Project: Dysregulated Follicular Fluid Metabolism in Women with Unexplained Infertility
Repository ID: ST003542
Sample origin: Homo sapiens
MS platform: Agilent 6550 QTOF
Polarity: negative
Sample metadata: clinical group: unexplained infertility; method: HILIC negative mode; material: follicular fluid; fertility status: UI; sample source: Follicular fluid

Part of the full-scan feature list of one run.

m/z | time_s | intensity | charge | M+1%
707.0054 | 1294 | 8.6e2 | - | -
569.0051 | 1294 | 8.0e2 | - | -
514.9963 | 1294 | 8.0e2 | - | -
342.1947 | 1297 | 1.6e3 | - | -
162.9975 | 1297 | 1.6e3 | - | -
283.1039 | 1297 | 1.3e3 | - | -
727.0103 | 1297 | 1.1e3 | - | -
288.9881 | 1297 | 1.1e3 | - | -
948.0258 | 1297 | 8.0e2 | - | -
342.9946 | 1297 | 7.6e2 | - | -
237.1114 | 1300 | 1.3e3 | - | -
937.0256 | 1300 | 1.1e3 | - | -
304.9859 | 1300 | 1.1e3 | - | -
402.9953 | 1300 | 1.1e3 | - | -
477.2112 | 1300 | 1.0e3 | - | -
757.0166 | 1300 | 1.0e3 | - | -
853.0280 | 1300 | 1.0e3 | - | -
209.0026 | 1300 | 9.4e2 | - | -
621.0094 | 1300 | 9.0e2 | - | -
496.9992 | 1300 | 8.9e2 | - | -
630.9991 | 1300 | 7.6e2 | - | -
178.9913 | 1303 | 1.1e3 | - | -
809.0177 | 1303 | 1.0e3 | - | -
805.0160 | 1303 | 1.0e3 | - | -
474.9995 | 1303 | 9.8e2 | - | -
653.0029 | 1303 | 9.5e2 | - | -
278.9848 | 1303 | 9.2e2 | - | -
202.9919 | 1303 | 8.6e2 | - | -
543.0033 | 1303 | 8.5e2 | - | -
679.0026 | 1303 | 8.0e2 | - | -
266.9879 | 1306 | 1.2e3 | - | -
401.1154 | 1306 | 1.1e3 | - | -
327.0081 | 1306 | 1.1e3 | - | -
330.0821 | 1306 | 1.0e3 | - | -
743.0095 | 1306 | 1.0e3 | - | -
464.9993 | 1306 | 9.4e2 | - | -
448.9986 | 1306 | 9.2e2 | - | -
537.2482 | 1306 | 8.6e2 | - | -
571.0017 | 1306 | 8.3e2 | - | -
545.0024 | 1306 | 8.2e2 | - | -
479.2766 | 1307 | 1.3e3 | - | -
154.9900 | 1307 | 1.3e3 | - | -
523.2403 | 1307 | 1.1e3 | - | -
831.0240 | 1307 | 1.0e3 | - | -
785.0174 | 1307 | 1.0e3 | - | -
593.0063 | 1307 | 1.0e3 | - | -
481.2910 | 1307 | 9.8e2 | - | -
166.9954 | 1307 | 9.2e2 | - | -
387.0949 | 1310 | 1.3e3 | - | -
787.0171 | 1310 | 1.0e3 | - | -
539.0017 | 1310 | 7.0e2 | - | -
932.0324 | 1310 | 6.8e2 | - | -
303.1953 | 1313 | 1.3e3 | - | -
576.4257 | 1313 | 1.2e3 | - | -
253.0150 | 1313 | 1.1e3 | - | -
427.0804 | 1313 | 9.5e2 | - | -
132.9888 | 1313 | 8.3e2 | - | -
488.9938 | 1313 | 8.0e2 | - | -
420.9916 | 1313 | 7.2e2 | - | -
602.4384 | 1316 | 9.9e2 | - | -
769.0167 | 1316 | 9.4e2 | - | -
749.0112 | 1316 | 9.3e2 | - | -
613.0022 | 1316 | 8.2e2 | - | -
182.9860 | 1318 | 1.4e3 | - | -
373.0818 | 1318 | 1.2e3 | - | -
183.0075 | 1318 | 9.8e2 | - | -
557.0050 | 1318 | 7.8e2 | - | -
126.0281 | 1318 | 7.6e2 | - | -
645.0090 | 1318 | 7.6e2 | - | -
238.9917 | 1321 | 6.8e2 | - | -
144.9892 | 1324 | 1.5e3 | - | -
354.2045 | 1324 | 1.5e3 | - | -
237.0726 | 1324 | 1.4e3 | - | -
415.1302 | 1324 | 1.2e3 | - | -
919.0299 | 1324 | 1.1e3 | - | -
196.8384 | 1327 | 1.7e3 | - | -
287.1173 | 1327 | 1.7e3 | - | -
455.1120 | 1327 | 1.0e3 | - | -
827.0204 | 1327 | 8.9e2 | - | -
707.0033 | 1327 | 8.8e2 | - | -
695.0063 | 1327 | 8.8e2 | - | -
547.0028 | 1327 | 8.4e2 | - | -
118.0269 | 1327 | 7.1e2 | - | -
210.9892 | 1328 | 1.6e3 | - | -
283.1321 | 1328 | 9.7e2 | - | -
209.0059 | 1328 | 9.2e2 | - | -
847.0182 | 1328 | 8.5e2 | - | -
417.0014 | 1328 | 8.2e2 | - | -
519.0010 | 1328 | 8.1e2 | - | -
614.9984 | 1328 | 8.1e2 | - | -
445.0014 | 1328 | 7.7e2 | - | -
992.0317 | 1328 | 6.8e2 | - | -
846.0223 | 1328 | 6.8e2 | - | -
546.9917 | 1331 | 9.3e2 | - | -
255.0645 | 1331 | 7.8e2 | - | -
162.8373 | 1331 | 7.1e2 | - | -
625.0081 | 1334 | 1.0e3 | - | -
771.0215 | 1334 | 9.7e2 | - | -
711.0047 | 1334 | 9.1e2 | - | -
537.2493 | 1334 | 8.8e2 | - | -
